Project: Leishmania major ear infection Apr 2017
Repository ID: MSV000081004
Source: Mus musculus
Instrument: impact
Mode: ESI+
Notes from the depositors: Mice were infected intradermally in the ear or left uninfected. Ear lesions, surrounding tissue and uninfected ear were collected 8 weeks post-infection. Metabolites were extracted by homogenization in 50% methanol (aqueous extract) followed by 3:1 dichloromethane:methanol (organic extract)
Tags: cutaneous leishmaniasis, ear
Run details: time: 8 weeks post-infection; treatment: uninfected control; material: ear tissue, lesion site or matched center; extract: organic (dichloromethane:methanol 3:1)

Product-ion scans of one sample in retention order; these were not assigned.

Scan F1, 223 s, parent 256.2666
83.0915 10
84.9680 12
85.1091 11
88.0620 11
88.0849 21
116.9682 11
118.9691 10
121.1096 12
131.9136 12
166.9943 11
167.0274 14
210.1160 12
252.9614 20
256.2673 100

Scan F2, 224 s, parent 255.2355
80.0550 44
83.0936 100
84.9660 55
88.0837 72
93.0760 71
97.1098 37
98.0144 39
110.0996 37
157.0621 41
168.0576 40
179.0270 43
181.0954 37
215.0993 45
234.9412 49

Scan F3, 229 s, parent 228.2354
84.0889 13
84.9685 11
92.0675 12
105.0722 9
113.9727 11
117.9804 12
118.9777 40
129.9799 8
150.9859 9
165.0324 10
167.0336 12
210.2210 14
221.0723 9
228.2359 100

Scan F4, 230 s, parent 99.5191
74.9467 11
79.0062 9
88.0088 13
92.9511 8
96.0155 7
96.9814 7
97.0163 100
98.0141 12

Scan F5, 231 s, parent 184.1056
79.0609 9
84.9682 18
86.1067 12
93.9626 11
95.0605 13
102.9833 13
107.0309 14
114.9879 9
116.9775 100
117.9873 10
123.0163 10
125.0052 11
128.0724 10
142.9929 11

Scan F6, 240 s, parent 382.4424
86.1060 13
87.9775 5
133.1104 7
136.9358 6
149.0186 5
154.9454 11
155.0077 6
172.9475 7
190.9632 10
190.9806 6
212.9849 5
331.2219 5
340.8771 5
382.4423 100

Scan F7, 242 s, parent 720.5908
81.0766 2
86.1035 20
104.1141 4
105.0771 2
125.0059 20
184.0777 100
185.0796 5
720.5836 4

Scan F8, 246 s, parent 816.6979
86.1034 20
104.1128 2
125.0048 16
184.0774 100
185.0806 7

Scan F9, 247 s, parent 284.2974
82.0684 6
88.0826 10
95.0926 10
97.1056 7
102.0945 8
114.0449 7
116.1170 9
124.0098 8
149.0246 9
172.9623 7
189.1052 7
228.2327 6
273.9164 6
284.2981 100

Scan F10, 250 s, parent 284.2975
88.0857 12
93.0662 8
102.0958 12
116.1164 9
125.1033 6
136.9349 12
172.9590 6
177.1674 6
194.9404 8
219.7613 6
220.0221 6
224.8929 6
242.2537 9
284.2986 100

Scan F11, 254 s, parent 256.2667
83.0901 13
84.0876 20
84.9674 16
95.0915 16
99.0107 9
106.0573 9
112.9629 14
113.0414 10
153.0522 11
170.1109 9
172.0428 9
216.9277 20
252.9493 10
256.2675 100

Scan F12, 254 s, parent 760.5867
86.1036 21
125.0051 15
184.0777 100
185.0798 5

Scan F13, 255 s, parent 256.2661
81.0791 4
83.0913 10
84.0884 19
96.0878 5
97.0959 5
98.1025 7
99.1062 5
174.9344 5
194.1331 3
232.8812 4
234.9434 4
238.2550 8
252.9482 4
256.2653 100

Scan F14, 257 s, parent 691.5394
86.1035 26
87.1070 3
98.9916 3
104.1130 3
125.0057 22
184.0778 100
185.0783 4

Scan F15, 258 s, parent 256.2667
81.0792 3
83.0945 11
84.0877 22
85.1047 4
123.1235 3
138.1031 4
164.9351 4
190.9607 5
214.1532 4
228.9391 5
233.8984 6
238.2535 4
239.2639 4
256.2653 100

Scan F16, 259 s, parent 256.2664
79.0616 6
81.0770 14
83.0933 23
84.0860 14
84.9635 11
91.0534 7
92.9592 8
94.9505 6
110.0174 7
112.1188 6
115.9709 5
234.9445 8
235.9352 8
256.2674 100

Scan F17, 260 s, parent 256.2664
84.0870 37
88.0872 3
97.1110 5
153.0513 4
171.9815 4
176.9427 4
192.9646 4
210.9249 4
234.9057 5
234.9434 7
238.2492 4
239.2559 4
252.9557 7
256.2666 100

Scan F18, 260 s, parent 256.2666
82.0735 6
83.0419 10
83.0949 8
84.0880 41
95.0646 11
98.1019 12
138.1379 13
172.1723 7
176.9384 12
200.9504 8
204.9321 6
238.2596 7
253.9024 11
256.2676 100

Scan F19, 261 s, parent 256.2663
74.9439 9
83.0912 9
84.0861 24
86.0975 10
87.1069 8
97.1035 15
107.0920 10
116.9764 8
133.9777 13
191.9323 9
210.9646 8
248.9455 12
252.9529 8
256.2666 100

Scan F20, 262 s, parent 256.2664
78.9807 6
83.0932 11
84.0905 15
103.0568 8
117.0292 9
128.9896 6
173.9298 9
198.0951 8
210.2343 6
221.9046 6
238.2563 7
248.1436 6
251.9199 7
256.2663 100

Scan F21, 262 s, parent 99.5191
74.9453 8
76.9450 8
89.0073 12
92.9567 29
94.9508 33
97.0169 100

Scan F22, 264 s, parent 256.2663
84.0877 17
97.1094 8
98.1054 7
110.9674 11
114.0580 10
123.1205 11
133.9832 8
178.9074 7
188.9788 8
208.9317 8
215.0416 10
216.9309 9
234.9378 15
256.2653 100

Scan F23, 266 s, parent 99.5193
74.9446 41
76.9394 9
82.0696 14
88.0124 49
88.0306 37
91.9439 11
95.0141 17
97.0165 100
97.0371 17
98.0162 66

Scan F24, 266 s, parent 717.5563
86.1037 26
104.1129 2
125.0059 19
184.0780 100
185.0819 6

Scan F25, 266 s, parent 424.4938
82.0740 10
86.1044 20
136.9349 16
174.9955 11
180.9583 11
184.0751 10
190.9644 19
198.9695 20
216.9840 12
258.0560 9
264.2750 9
337.2079 8
393.2751 8
424.4895 100

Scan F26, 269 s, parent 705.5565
86.1037 23
104.1136 3
125.0052 19
184.0777 100
185.0817 6

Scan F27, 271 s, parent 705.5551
86.1034 31
104.1137 3
125.0052 26
184.0773 100
185.0798 6

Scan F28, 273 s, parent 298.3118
81.0422 7
84.9651 8
111.0466 10
149.0199 7
170.9655 7
173.9288 7
182.9731 8
186.1859 9
191.9290 7
201.1216 6
234.7662 7
234.9008 7
296.2404 8
298.3137 100

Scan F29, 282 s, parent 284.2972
81.0760 8
84.0854 14
85.0902 9
97.0992 11
98.0662 8
98.1022 10
98.9930 10
110.1028 8
141.9795 6
176.8967 6
190.9663 9
230.8565 6
238.2637 7
284.2975 100

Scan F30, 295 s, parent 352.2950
79.0615 8
86.0901 11
86.1044 15
93.0770 5
96.0869 9
98.9907 28
105.0493 7
125.0058 34
135.1228 7
184.0527 6
184.0770 100
219.2145 7
264.2705 46
265.2735 20

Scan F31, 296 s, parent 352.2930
81.0660 5
82.0725 33
86.1027 33
87.1045 11
96.0848 5
98.9915 18
104.1183 4
125.0053 46
184.0359 7
184.0773 100
185.0787 8
264.2729 52
265.2696 6
343.2841 6

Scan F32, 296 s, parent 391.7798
86.1038 67
104.1134 48
136.9362 63
154.9440 61
162.9518 28
172.9566 33
180.9620 41
184.0771 54
190.9710 43
198.9724 73
216.9818 100
362.2622 45
371.2645 72
380.2749 42

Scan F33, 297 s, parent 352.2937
81.0761 4
82.0765 13
86.1034 44
94.0718 6
96.0881 11
98.9899 12
104.1164 3
105.1164 4
125.0068 45
184.0772 100
224.2394 3
264.2678 26
265.2662 6
266.2827 3

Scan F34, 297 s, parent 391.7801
86.1028 90
104.1144 38
118.9289 59
154.9452 90
162.9493 71
172.9565 85
180.9615 67
184.0790 62
190.9646 71
198.9723 100
216.9803 83
258.0384 38
264.2715 54
362.2646 57

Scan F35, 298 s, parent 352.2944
81.0639 10
82.0723 31
86.1029 46
87.1070 9
91.0587 8
96.0879 15
98.9923 42
104.1134 15
116.9988 6
121.1097 6
125.0047 81
184.0781 100
264.2709 68
265.1930 6

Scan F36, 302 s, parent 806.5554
86.1032 18
125.0049 14
184.0771 100
185.0802 5

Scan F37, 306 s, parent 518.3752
173.0424 38
184.0759 7
216.9862 9
249.0689 94
250.0721 22
305.1341 83
306.1367 16
361.1932 100
362.1968 21
417.2568 34
418.2675 18
419.2652 7
473.3225 19
518.3771 8

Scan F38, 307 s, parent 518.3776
83.0941 7
91.0605 15
161.1373 8
173.0435 25
184.0749 12
229.0051 8
249.0713 100
250.0721 27
305.1312 79
306.1384 10
361.1943 58
417.2564 32
418.2590 9
473.3224 19

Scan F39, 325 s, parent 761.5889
79.0617 4
81.0772 4
86.1035 29
91.0612 3
93.0765 2
105.0763 3
125.0052 19
184.0773 100
185.0798 8
623.5002 5

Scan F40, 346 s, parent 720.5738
79.0607 3
81.0767 6
86.1040 22
91.0612 4
93.0755 3
95.0932 5
105.0761 3
107.0896 2
125.0047 22
184.0770 100
185.0797 7
266.2850 4
361.2738 5
576.5058 3

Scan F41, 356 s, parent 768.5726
83.0931 2
86.1035 27
95.0929 2
125.0052 22
146.9870 2
184.0773 100
185.0810 6
627.5383 3

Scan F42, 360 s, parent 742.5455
81.0768 5
83.0931 4
86.1033 23
93.0766 2
95.0912 6
104.1130 3
125.0057 16
135.1221 2
184.0777 100
185.0808 4
601.5216 4
603.5380 3
604.5461 2
605.5491 2

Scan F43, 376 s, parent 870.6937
86.1025 19
125.0061 11
146.9876 2
184.0772 100
185.0809 4
870.6960 4

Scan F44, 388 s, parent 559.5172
87.0553 9
88.0513 9
94.0793 7
95.0956 8
97.1093 7
107.0652 9
167.1676 8
203.1325 8
250.2539 8
264.2767 8
401.0287 7
556.3669 7
557.4031 14
559.5197 100

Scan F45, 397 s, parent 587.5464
81.0792 4
100.0835 3
107.0911 3
142.1257 5
281.2910 4
282.2782 5
283.2918 8
310.3071 4
348.1882 4
366.2328 4
549.5078 5
565.8914 4
580.3709 3
587.5490 100

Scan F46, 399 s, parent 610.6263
82.0728 5
250.2561 4
264.2726 4
266.2889 4
281.2941 14
282.2817 100
283.2856 18
299.3074 14
300.3111 4
309.3309 12
310.3129 90
311.3154 20
327.3393 9
565.5752 6

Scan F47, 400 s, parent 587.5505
95.0949 5
97.1088 4
102.1208 3
107.0902 4
262.2516 3
282.2359 4
282.2863 3
283.2853 5
284.2820 3
310.2815 3
377.2370 3
531.3851 3
585.4014 2
587.5495 100

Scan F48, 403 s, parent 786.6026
86.1036 25
125.0054 18
146.9862 3
184.0775 100
185.0808 6

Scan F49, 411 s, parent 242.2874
95.0260 12
127.0351 11
129.0499 16
130.0525 7
133.0310 10
139.0496 8
223.1676 5
242.2871 100

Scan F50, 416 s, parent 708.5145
147.1212 19
251.0499 28
327.0800 100
383.1431 74
384.1452 23
439.2056 66
440.2075 16
495.2675 89
496.2696 26
551.3315 43
552.3332 19
607.3923 46
608.3970 18
663.4543 28

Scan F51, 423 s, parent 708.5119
147.1219 18
251.0491 33
327.0797 87
328.0825 21
383.1425 75
384.1430 21
439.2043 100
440.2087 26
495.2669 99
496.2700 35
551.3302 55
552.3316 19
607.3903 47
663.4565 25

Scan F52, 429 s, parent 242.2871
79.0097 5
129.0506 11
173.0919 6
242.2895 100

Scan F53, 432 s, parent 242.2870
85.1089 9
99.0460 7
111.0454 7
115.0165 8
129.0347 6
145.0508 10
147.0355 9
200.1278 12
223.1456 11
242.2871 100

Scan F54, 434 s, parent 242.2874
102.0519 8
113.0207 14
114.0094 6
127.0341 7
129.0474 4
159.0650 8
169.1100 10
242.2853 100

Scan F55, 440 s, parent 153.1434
95.0725 8
98.0915 6
124.0908 16
125.0979 6
133.0806 7
153.1448 100

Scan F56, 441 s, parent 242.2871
116.0788 14
129.0514 30
144.0875 9
145.0496 19
149.0151 12
223.1377 11
223.1711 11
242.2878 100

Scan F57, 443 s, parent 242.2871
111.0404 8
113.0194 7
129.0538 8
130.0501 11
132.0865 5
162.0716 8
175.0379 6
200.0986 7
201.1048 6
210.8871 3
223.1731 7
242.2898 100

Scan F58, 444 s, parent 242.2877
115.0188 8
127.0322 17
129.0555 22
133.0268 6
144.0730 9
163.1049 5
184.1093 12
200.2065 7
211.0977 5
225.1431 5
242.2888 100

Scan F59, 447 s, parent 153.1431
97.0139 4
111.0935 17
125.1007 8
153.1434 100

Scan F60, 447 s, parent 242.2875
75.0326 9
83.0913 13
85.1078 34
95.0120 10
110.0688 10
120.0307 7
129.0554 27
145.0477 22
146.0507 6
169.0917 5
188.1144 10
242.2878 100

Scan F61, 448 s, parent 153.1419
79.0624 7
96.0877 10
109.0805 5
124.1044 5
125.1076 7
153.1433 100

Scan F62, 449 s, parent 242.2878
100.1153 4
113.0225 15
115.0270 5
118.0348 5
129.0585 13
142.1256 5
145.0478 5
155.0477 5
184.0552 7
195.8587 4
223.1644 5
225.0733 7
225.1442 6
242.2880 100

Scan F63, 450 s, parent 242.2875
77.0136 10
95.0222 5
128.0370 6
129.0350 8
129.0520 19
134.0262 5
216.1282 7
242.2897 100

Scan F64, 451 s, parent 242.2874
85.1121 13
95.0103 8
112.0743 5
114.0189 6
119.0607 11
129.0545 24
145.0500 7
242.2884 100

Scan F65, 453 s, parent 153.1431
93.0508 5
96.0838 7
110.0865 7
111.0949 9
124.1005 11
125.1106 6
126.1152 19
135.0715 8
135.0975 9
153.1456 100

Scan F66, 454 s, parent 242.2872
113.0161 8
114.0138 10
115.0371 11
129.0543 18
143.0758 7
147.0080 8
147.0703 8
242.2865 100

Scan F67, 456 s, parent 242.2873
85.0955 8
85.1079 16
105.0523 4
111.0442 4
113.0230 6
129.0516 11
131.0463 4
145.0481 5
147.0422 7
197.1112 5
242.2886 100

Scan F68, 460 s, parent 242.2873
95.0172 14
111.0446 11
113.0211 7
129.0536 26
149.0403 9
152.0791 10
160.0662 11
199.0710 5
224.1593 9
242.2872 100

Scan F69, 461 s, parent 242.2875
85.1096 6
113.0207 6
128.1477 6
129.0542 13
134.9449 8
145.0517 5
163.0983 6
201.0936 8
242.2874 100

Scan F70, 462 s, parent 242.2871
84.0884 6
95.0149 5
100.1206 8
111.0437 5
113.0223 6
115.0249 7
124.0910 6
126.0594 7
128.0386 7
129.0529 13
183.0884 6
200.0939 6
207.1331 5
242.2888 100

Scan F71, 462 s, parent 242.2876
85.1073 7
114.0236 10
126.0999 12
129.0526 32
131.0312 11
159.0575 6
167.0659 8
200.1135 7
207.1387 5
216.1215 13
239.1283 6
242.2870 100

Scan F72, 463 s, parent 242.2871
81.0793 5
107.0690 7
111.0461 3
113.0238 5
127.0389 4
129.0515 12
131.0371 13
135.1253 5
159.0867 10
242.2883 100

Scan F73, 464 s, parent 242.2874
85.1082 6
100.1187 5
111.0429 5
113.0202 12
129.0514 20
147.0459 5
148.0817 8
164.0522 8
198.1237 8
198.9564 3
213.1433 5
242.2872 100

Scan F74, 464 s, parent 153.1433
82.0624 9
84.0622 13
111.0549 6
119.0672 11
125.1174 11
137.0857 9
153.1446 100

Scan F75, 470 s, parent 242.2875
77.0000 11
97.0758 6
101.0495 7
113.0218 16
115.0162 5
129.0531 8
133.0866 7
141.0440 11
160.0870 6
242.2862 100

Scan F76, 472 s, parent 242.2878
111.0389 11
113.0220 7
127.0370 15
130.0336 8
147.0972 7
200.1331 7
205.1661 11
207.1297 4
223.1689 6
242.2873 100

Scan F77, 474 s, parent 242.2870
95.0080 7
96.0066 9
100.1207 7
129.0526 10
131.0325 23
169.0811 6
172.0839 11
174.1031 9
177.1113 10
226.1400 7
242.2880 100

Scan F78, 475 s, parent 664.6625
79.0618 3
81.0602 3
81.0780 6
82.0722 21
93.0752 5
95.0911 5
96.0883 8
238.2566 14
239.2611 3
250.2566 100
251.2589 13
264.2719 11
268.2650 17
510.5580 4

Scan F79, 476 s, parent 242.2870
113.0246 12
115.0201 6
147.0432 10
199.1134 9
242.2878 100

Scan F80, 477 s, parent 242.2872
85.1080 6
113.0198 5
129.0574 7
131.0325 7
131.0474 7
133.0292 6
147.0445 13
189.0806 5
202.0731 10
223.1613 5
242.2870 100

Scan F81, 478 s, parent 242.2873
100.0286 6
111.0435 14
114.0212 6
119.0349 11
127.0393 9
129.0529 24
146.0452 8
162.1175 12
169.0823 6
206.2002 5
210.0961 4
242.2872 100

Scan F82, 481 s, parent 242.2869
85.1083 6
96.0159 6
113.0224 6
115.0226 6
120.0477 6
122.0779 5
145.0416 4
158.0850 9
199.0757 5
199.1023 5
242.2862 100

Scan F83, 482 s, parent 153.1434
79.0589 10
80.0550 5
83.0685 10
98.0926 12
124.0927 5
153.1429 100

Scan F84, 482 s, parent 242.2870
91.0596 9
92.0577 9
114.0188 8
128.0398 11
131.0365 12
141.0649 11
145.0495 9
159.0961 8
197.1082 10
207.1275 8
240.0876 6
242.2868 100

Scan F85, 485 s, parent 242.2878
107.0537 5
129.0544 17
223.1631 6
242.2881 100

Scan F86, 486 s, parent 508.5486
83.0699 10
85.1065 29
87.0480 10
99.1041 9
110.0641 11
135.1213 15
254.2468 10
256.2642 11
258.2342 10
284.3036 21
505.3311 11
506.4935 12
506.5464 15
508.5511 100

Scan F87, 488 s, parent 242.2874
129.0559 14
133.0291 7
145.0505 18
160.0897 6
242.2892 100

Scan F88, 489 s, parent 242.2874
85.1076 8
129.0478 36
130.0462 9
145.0532 16
145.0841 14
147.0430 10
196.0799 6
199.1352 7
223.1688 9
225.1220 8
226.1152 13
242.2876 100

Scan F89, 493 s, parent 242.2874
85.1070 8
112.9873 11
113.0254 12
129.0478 9
131.0374 11
157.0669 9
186.1120 10
202.1069 5
225.1258 7
242.2855 100

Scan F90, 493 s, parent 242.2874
77.0127 10
91.0370 8
95.0143 6
111.0447 8
129.0537 15
131.0533 12
147.0377 7
160.0905 11
199.1086 5
201.1170 9
222.9118 5
226.1405 9
242.2886 100

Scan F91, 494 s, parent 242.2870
79.0595 7
86.1131 9
111.0404 11
129.0551 12
134.0758 5
145.0393 9
167.0761 10
178.1119 7
224.1652 5
242.2856 100
